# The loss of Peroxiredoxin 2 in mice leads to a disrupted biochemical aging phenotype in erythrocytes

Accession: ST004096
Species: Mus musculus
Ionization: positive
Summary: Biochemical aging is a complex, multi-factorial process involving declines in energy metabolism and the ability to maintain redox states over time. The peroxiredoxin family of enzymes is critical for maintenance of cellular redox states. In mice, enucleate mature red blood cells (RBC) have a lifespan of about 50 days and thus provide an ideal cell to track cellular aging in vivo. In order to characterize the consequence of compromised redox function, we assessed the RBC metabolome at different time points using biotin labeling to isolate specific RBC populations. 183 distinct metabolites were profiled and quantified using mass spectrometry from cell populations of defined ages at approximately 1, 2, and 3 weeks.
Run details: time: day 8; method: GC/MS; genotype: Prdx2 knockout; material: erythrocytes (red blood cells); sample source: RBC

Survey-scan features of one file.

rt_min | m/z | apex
3.17 | 180.1 | 1.0e5
3.17 | 94.1 | 8.4e4
3.17 | 92.1 | 8.4e4
3.17 | 143.1 | 8.3e4
3.17 | 123.1 | 8.0e4
3.17 | 137.9 | 7.9e4
3.17 | 129.0 | 7.6e4
3.17 | 107.1 | 7.5e4
3.17 | 88.0 | 6.6e4
3.17 | 134.2 | 6.1e4
3.18 | 115.0 | 2.0e5
3.18 | 60.1 | 1.3e5
3.18 | 130.5 | 1.2e5
3.18 | 91.3 | 7.5e4
3.18 | 98.1 | 6.8e4
3.18 | 61.0 | 6.3e4
3.18 | 125.3 | 5.8e4
3.20 | 96.5 | 7.7e4
3.20 | 115.2 | 9.9e4
3.22 | 206.3 | 1.3e5
3.23 | 186.8 | 8.6e4
3.24 | 257.3 | 6.1e4
3.25 | 96.0 | 1.2e5
3.25 | 114.7 | 6.0e4
3.25 | 98.7 | 5.8e4
3.26 | 242.3 | 1.1e5
3.26 | 283.2 | 5.9e4
3.27 | 148.7 | 1.2e5
3.27 | 151.1 | 6.3e4
3.27 | 149.2 | 2.0e5
3.27 | 150.3 | 7.6e4
3.27 | 126.1 | 5.8e4
3.28 | 83.0 | 8.0e4
3.28 | 158.0 | 2.2e5
3.28 | 117.0 | 2.1e5
3.28 | 130.2 | 7.2e4
3.28 | 132.7 | 6.2e4
3.28 | 96.4 | 6.0e4
3.28 | 128.1 | 5.8e4
3.29 | 55.2 | 2.1e5
